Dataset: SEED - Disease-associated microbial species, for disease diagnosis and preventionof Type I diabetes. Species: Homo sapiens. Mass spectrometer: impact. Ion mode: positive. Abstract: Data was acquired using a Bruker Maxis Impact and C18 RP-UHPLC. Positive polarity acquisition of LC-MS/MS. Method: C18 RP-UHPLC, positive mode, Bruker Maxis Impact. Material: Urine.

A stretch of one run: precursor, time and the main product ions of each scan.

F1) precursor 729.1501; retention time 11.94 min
#m/z	intensidade
706.1537	999
706.4872	998
706.8223	676
707.1555	370
707.4911	142
707.8276	51
725.4980	22

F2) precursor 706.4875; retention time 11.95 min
#m/z	intensidade
158.9644	6
226.9510	18
365.1371	6
706.4871	999

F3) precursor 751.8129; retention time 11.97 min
#m/z	intensidade
226.9505	94
706.1539	857
706.4869	999
706.8198	518
707.1537	270
707.4911	125
707.8265	86
749.5107	248
749.8402	235
750.1780	192

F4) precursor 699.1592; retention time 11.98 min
#m/z	intensidade
158.9632	264
226.9519	999
362.9261	162
380.2476	120
409.2689	176
438.2902	157
447.2896	121
467.3094	194
496.3308	147
525.3524	126

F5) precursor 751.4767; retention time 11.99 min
#m/z	intensidade
226.9526	78
706.1525	999
706.4872	987
706.8220	800
707.1555	365
707.4914	130
725.1563	60
725.4916	67
749.5078	241
749.8430	321

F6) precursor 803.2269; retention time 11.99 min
#m/z	intensidade
158.9638	35
226.9505	200
362.9255	38
706.1505	33
783.5417	447
783.8793	573
784.2098	350
784.5449	196
784.8815	88
803.2238	999

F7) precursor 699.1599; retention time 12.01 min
#m/z	intensidade
158.9641	226
226.9509	999
380.2469	151
389.2516	133
409.2660	189
438.2876	240
438.7914	134
447.2953	153
467.3088	201
496.3323	202

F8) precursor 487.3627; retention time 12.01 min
#m/z	intensidade
90.9762	104
129.9894	47
158.9654	109
216.9234	97
217.0831	41
226.9523	112
485.3457	53
487.3597	999

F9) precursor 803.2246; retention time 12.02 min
#m/z	intensidade
158.9637	33
226.9514	178
265.9579	35
706.4888	26
783.5413	375
783.8785	458
784.2086	365
784.5438	149
784.8813	66
803.2238	999

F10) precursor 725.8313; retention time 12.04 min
#m/z	intensidade
706.1509	944
706.4863	999
706.8202	534
707.1552	261
707.4899	82
707.8212	26
725.8352	110

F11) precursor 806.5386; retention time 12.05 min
#m/z	intensidade
226.9508	106
783.5448	207
783.8769	270
784.2090	180
784.5439	89
802.8895	434
803.2225	999
803.5585	678
803.8893	359
804.2269	160

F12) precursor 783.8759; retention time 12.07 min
#m/z	intensidade
158.9639	16
226.9520	46
243.9449	11
706.1473	19
706.4851	32
706.8245	21
707.1544	9
780.7764	10
781.5242	8
783.8767	999

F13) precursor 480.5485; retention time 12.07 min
#m/z	intensidade
480.5508	999

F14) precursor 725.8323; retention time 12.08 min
#m/z	intensidade
706.1516	863
706.4863	999
706.8218	567
707.1547	244
707.4894	95
707.8203	24
722.4783	21
725.8338	173

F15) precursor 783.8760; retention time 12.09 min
#m/z	intensidade
90.9756	20
158.9639	18
226.9512	83
243.9390	12
534.8578	13
706.1458	16
706.4882	21
706.8164	11
725.8330	12
783.8754	999

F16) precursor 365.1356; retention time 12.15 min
#m/z	intensidade
90.9758	999
158.9635	781
184.8856	37
226.9508	285
243.1022	50
365.1351	319
